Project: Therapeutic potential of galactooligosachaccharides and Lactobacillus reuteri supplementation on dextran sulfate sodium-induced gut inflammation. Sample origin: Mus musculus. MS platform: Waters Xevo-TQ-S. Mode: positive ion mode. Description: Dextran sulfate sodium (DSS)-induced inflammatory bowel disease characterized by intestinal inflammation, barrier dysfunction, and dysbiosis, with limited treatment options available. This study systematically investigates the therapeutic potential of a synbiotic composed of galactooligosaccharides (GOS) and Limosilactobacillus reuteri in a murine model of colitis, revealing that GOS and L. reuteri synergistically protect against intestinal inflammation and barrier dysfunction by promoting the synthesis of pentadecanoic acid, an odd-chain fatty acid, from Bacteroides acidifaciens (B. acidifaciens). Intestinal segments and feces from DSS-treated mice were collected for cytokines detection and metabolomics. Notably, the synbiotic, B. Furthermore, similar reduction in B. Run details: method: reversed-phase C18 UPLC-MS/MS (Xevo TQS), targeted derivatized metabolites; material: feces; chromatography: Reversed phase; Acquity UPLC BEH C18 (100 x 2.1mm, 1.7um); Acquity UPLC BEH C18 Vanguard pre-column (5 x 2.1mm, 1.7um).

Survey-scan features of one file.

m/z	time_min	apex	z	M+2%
268.000	0.63	4.9e3	-	-
312.000	0.63	2.0e4	-	-
310.200	0.63	1.7e5	-	-
286.000	0.64	7.1e3	-	-
286.000	0.68	6.4e3	-	-
291.000	0.69	1.1e4	-	-
274.000	0.75	3.8e4	-	-
268.000	0.75	2.8e4	-	-
294.000	0.78	1.2e6	-	-
291.000	0.78	3.8e5	-	-
286.000	0.79	2.9e5	-	-
282.100	0.79	1.6e6	-	-
240.000	0.82	5.5e4	-	-
310.200	0.84	1.0e6	-	-
312.000	0.84	3.2e5	-	-
305.300	0.87	4.7e5	-	-
268.000	0.87	3.5e4	-	-
286.000	0.88	2.4e4	-	-
282.100	0.93	2.4e5	-	-
240.000	0.94	1.5e3	-	-
268.000	0.97	1.1e4	-	-
240.000	0.99	6.7e3	-	-
312.000	1.00	1.0e4	-	-
268.000	1.01	1.0e4	-	-
298.100	1.01	7.0e3	-	-
291.000	1.05	7.1e3	-	-
282.100	1.07	6.3e3	-	-
268.000	1.07	3.0e3	-	-
312.000	1.10	5.5e3	-	-
268.000	1.11	1.1e4	-	-
294.000	1.13	2.1e3	-	-
310.200	1.15	2.2e5	-	-
268.000	1.16	4.0e4	-	-
312.000	1.17	2.1e4	-	-
282.100	1.17	1.5e5	-	-
286.000	1.17	1.4e4	-	-
294.000	1.18	7.9e3	-	-
291.000	1.19	1.0e4	-	-
294.000	1.20	1.1e4	-	-
291.000	1.22	1.8e4	-	-
312.000	1.26	2.6e3	-	-
291.000	1.27	9.8e3	-	-
291.000	1.31	9.6e3	-	-
305.300	1.32	4.6e3	-	-
291.000	1.38	9.4e3	-	-
294.000	1.40	4.6e4	-	-
268.000	1.43	2.7e4	-	-
305.300	1.46	1.2e4	-	-
